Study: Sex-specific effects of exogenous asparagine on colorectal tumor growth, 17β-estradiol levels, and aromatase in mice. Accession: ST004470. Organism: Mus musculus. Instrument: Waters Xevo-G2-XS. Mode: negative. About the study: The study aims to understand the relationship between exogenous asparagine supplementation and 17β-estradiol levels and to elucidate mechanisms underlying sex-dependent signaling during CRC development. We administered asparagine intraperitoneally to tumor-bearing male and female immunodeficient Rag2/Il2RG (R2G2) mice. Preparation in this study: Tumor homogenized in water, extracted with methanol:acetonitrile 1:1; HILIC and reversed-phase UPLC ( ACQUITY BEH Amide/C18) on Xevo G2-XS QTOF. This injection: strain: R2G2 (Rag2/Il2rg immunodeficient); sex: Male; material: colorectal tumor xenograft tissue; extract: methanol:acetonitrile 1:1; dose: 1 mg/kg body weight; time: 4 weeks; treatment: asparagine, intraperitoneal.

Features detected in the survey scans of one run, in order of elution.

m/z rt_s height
566.347 185 4.6e4
506.324 185 3.0e4
564.331 186 3.3e4
504.309 186 2.2e4
528.308 186 7.8e3
833.516 187 7.0e4
578.348 187 4.7e4
760.511 187 9.4e3
835.533 187 5.9e4
190.053 187 2.7e4
524.278 187 2.5e4
255.232 187 7.3e3
554.346 187 2.5e5
540.330 187 1.4e5
788.541 188 2.6e4
500.279 188 5.7e4
807.501 188 1.4e4
480.309 188 1.9e5
552.330 189 1.7e4
538.314 189 1.1e4
478.295 190 1.9e5
476.277 191 5.3e4
466.331 191 8.2e3
452.277 192 6.6e4
450.262 193 2.4e4
438.297 195 9.1e3
151.025 196 1.7e5
190.016 199 7.7e3
535.154 203 4.4e4
803.234 203 1.6e4
135.029 203 1.6e4
267.074 204 7.8e5
1071.314 204 8.9e3
557.134 207 1.0e4
89.023 211 1.8e4
221.011 211 8.4e3
187.042 212 2.2e5
186.044 212 3.9e4
201.055 219 9.1e3
524.297 230 2.0e4
522.282 231 1.3e4
619.287 235 2.2e4
599.319 236 1.2e5
597.301 237 2.2e4
595.287 239 8.2e3
571.288 240 1.7e4
119.033 242 7.1e3
256.057 242 8.6e3
283.077 246 1.2e4
164.070 247 3.2e4
282.083 248 5.0e4
203.080 248 7.3e3
283.081 250 1.2e4
130.086 252 4.1e4
385.160 252 1.4e4
351.175 253 9.9e3
218.102 258 5.3e4
160.060 258 1.7e4
439.192 259 9.8e3
381.149 259 9.5e3
385.160 260 1.2e4
283.077 262 1.5e4
256.057 262 9.0e3
351.175 262 7.4e3
182.030 269 9.1e3
499.048 281 1.1e4
124.005 281 3.8e5
249.020 281 1.1e4
146.044 286 2.9e4
128.034 289 4.1e4
199.037 290 1.7e4
114.055 294 1.8e4
352.941 294 2.6e4
254.964 294 1.4e4
156.990 295 6.0e4
352.945 295 2.4e4
142.973 295 1.4e4
450.919 295 1.2e4
338.928 295 1.2e4
246.979 323 9.7e3
574.990 323 1.3e4
209.003 323 1.3e4
410.986 323 1.2e4
656.994 323 1.0e4
492.988 323 1.0e4
328.982 323 8.9e3
387.025 323 4.6e4
291.007 323 2.5e4
373.009 323 1.9e4
551.030 323 1.3e4
427.017 323 9.3e3
276.989 323 7.5e3
537.014 323 7.2e3
141.016 324 2.1e5
305.021 324 6.8e4
223.019 324 3.9e4
127.001 324 3.2e4
469.028 324 2.4e4
455.011 324 1.1e4
345.014 324 1.1e4
560.976 324 7.1e3
130.060 332 8.0e3
283.112 333 2.5e4
145.061 360 1.8e4
242.077 370 1.0e4
179.055 375 2.8e4
634.069 378 1.0e4
214.048 380 1.1e4
188.054 384 1.8e4
174.039 389 1.2e5
130.049 390 8.5e3
146.044 390 5.8e4
128.034 390 2.0e4
132.029 399 7.7e3
133.013 403 4.8e4
115.002 403 1.8e4
96.958 426 3.1e4
194.925 426 1.4e4
326.978 428 7.7e3
606.075 428 8.3e4
333.058 430 1.2e4
238.889 431 2.7e4
238.892 431 2.8e4
229.012 431 1.0e4
300.047 435 7.7e3
445.051 439 1.1e4
565.047 440 3.7e4
467.091 440 1.2e4
140.010 450 8.4e3
489.053 452 8.5e3
168.041 465 1.0e4
402.994 466 1.7e4
259.021 468 1.5e4
191.018 470 3.7e4
111.008 471 7.1e3
497.051 472 7.1e3
579.025 473 2.1e4
302.050 476 8.7e3
318.856 480 2.4e4
238.889 480 9.0e3
652.170 481 9.1e3
611.145 484 2.7e5
305.067 484 2.1e4
172.956 578 2.8e4
232.923 579 1.2e4
154.945 582 2.0e4
292.889 584 7.5e3
212.075 606 3.0e5
116.927 641 1.4e4
